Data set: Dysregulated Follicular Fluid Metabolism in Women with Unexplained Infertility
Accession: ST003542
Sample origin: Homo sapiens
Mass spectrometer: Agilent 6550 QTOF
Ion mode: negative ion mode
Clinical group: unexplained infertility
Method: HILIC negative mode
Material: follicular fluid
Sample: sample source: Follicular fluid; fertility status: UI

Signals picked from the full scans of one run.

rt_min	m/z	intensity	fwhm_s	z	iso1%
6.76	953.0446	4.9e2	23	-	-
6.80	115.9178	1.6e3	197	-	-
6.80	370.0259	1.3e3	115	-	-
6.80	572.4928	1.3e3	148	-	-
6.80	499.2357	1.2e3	52	-	-
6.80	420.0968	1.0e3	23	-	-
6.80	292.1355	1.0e3	10	-	-
6.80	273.0369	9.0e2	46	-	-
6.80	281.0617	8.4e2	28	-	-
6.80	256.0562	7.8e2	47	-	-
6.80	218.0635	6.7e2	34	-	-
6.80	149.9917	6.4e2	33	-	-
6.80	471.2097	6.4e2	37	-	-
6.80	435.0768	6.2e2	18	-	-
6.80	198.8041	6.1e2	52	-	-
6.80	277.0453	5.9e2	15	-	-
6.80	194.9943	5.7e2	26	-	-
6.80	457.1826	5.7e2	18	-	-
6.80	187.0955	5.7e2	23	-	-
6.80	845.0342	5.3e2	18	-	-
6.80	225.0421	4.4e2	17	-	-
6.84	130.0843	1.5e3	16	-	-
6.84	417.1218	1.1e3	63	-	-
6.84	118.0272	1.1e3	208	-	-
6.84	634.0633	1.0e3	122	-	-
6.84	187.0210	8.3e2	117	-	-
6.84	851.0259	7.1e2	26	-	-
6.84	643.2356	6.5e2	58	-	-
6.84	412.1085	5.9e2	39	-	-
6.84	135.9691	5.8e2	21	-	-
6.84	154.0134	5.4e2	18	-	-
6.84	757.0124	5.2e2	10	-	-
6.84	949.0246	5.1e2	18	-	-
6.89	251.0343	1.2e3	23	-	-
6.89	116.9253	1.0e3	151	-	-
6.89	326.1821	9.5e2	233	-	-
6.89	362.1333	9.2e2	39	-	-
6.89	669.4489	6.0e2	26	-	-
6.89	337.0726	5.9e2	28	-	-
6.89	943.0279	5.9e2	51	-	-
6.89	959.0247	4.9e2	28	-	-
6.89	913.0349	4.9e2	18	-	-
6.89	144.0407	4.7e2	24	-	-
6.92	138.0167	1.6e3	179	-	-
6.92	177.0185	1.0e3	46	-	-
6.92	473.2774	8.8e2	69	-	-
6.92	414.1383	7.8e2	31	-	-
6.92	971.0240	6.3e2	47	-	-
6.92	518.0516	5.4e2	21	-	-
6.92	137.8887	5.4e2	28	-	-
6.92	927.0307	5.3e2	55	-	-
6.92	997.0279	4.7e2	24	-	-
6.98	495.0582	8.1e2	36	-	-
6.98	547.0709	5.9e2	34	-	-
6.98	841.0351	5.6e2	26	-	-
6.98	893.0393	5.4e2	13	-	-
6.98	755.0213	4.5e2	27	-	-
6.98	470.2135	4.2e2	56	-	-
7.02	130.9946	6.6e2	37	-	-
7.02	869.0243	5.6e2	45	-	-
7.02	991.0408	5.4e2	56	-	-
7.02	753.0190	5.4e2	16	-	-
7.02	983.0410	5.0e2	32	-	-
7.02	863.0329	4.9e2	13	-	-
7.02	725.0059	4.8e2	32	-	-
7.02	739.0161	4.4e2	29	-	-
7.02	135.0278	4.2e2	21	-	-
7.06	179.0513	1.1e3	13	-	-
7.06	442.0653	8.0e2	64	-	-
7.06	227.0987	7.9e2	83	-	-
7.06	251.0308	7.8e2	26	-	-
7.06	847.0228	5.2e2	27	-	-
7.06	310.1719	5.2e2	21	-	-
7.10	353.1940	1.3e3	219	-	-
7.10	340.2021	1.1e3	77	-	-
7.10	188.0890	5.4e2	13	-	-
7.10	501.1704	4.8e2	30	-	-
7.16	599.3115	1.4e3	13	-	-
7.16	601.3140	9.0e2	72	-	-
7.16	361.0945	8.1e2	30	-	-
7.16	485.1766	6.4e2	52	-	-
7.16	351.0878	6.2e2	16	-	-
7.16	769.0108	5.9e2	27	-	-
7.16	965.0262	5.2e2	16	-	-
7.16	917.0351	5.1e2	25	-	-
7.16	737.0178	5.1e2	43	-	-
7.16	793.0235	5.0e2	24	-	-
7.16	949.0339	4.1e2	21	-	-
7.19	397.2239	1.2e3	250	-	-
7.19	995.0471	5.9e2	27	-	-
7.19	367.2355	5.9e2	16	-	-
7.19	349.0823	5.8e2	14	-	-
7.19	909.0228	5.4e2	38	-	-
7.19	837.0274	5.1e2	24	-	-
7.19	877.0233	4.8e2	32	-	-
7.25	367.0810	1.7e3	86	-	-
7.25	203.0170	1.4e3	11	-	-
7.25	231.9271	9.6e2	167	-	-
7.25	255.2278	8.5e2	216	-	-
7.25	981.0308	4.9e2	24	-	-
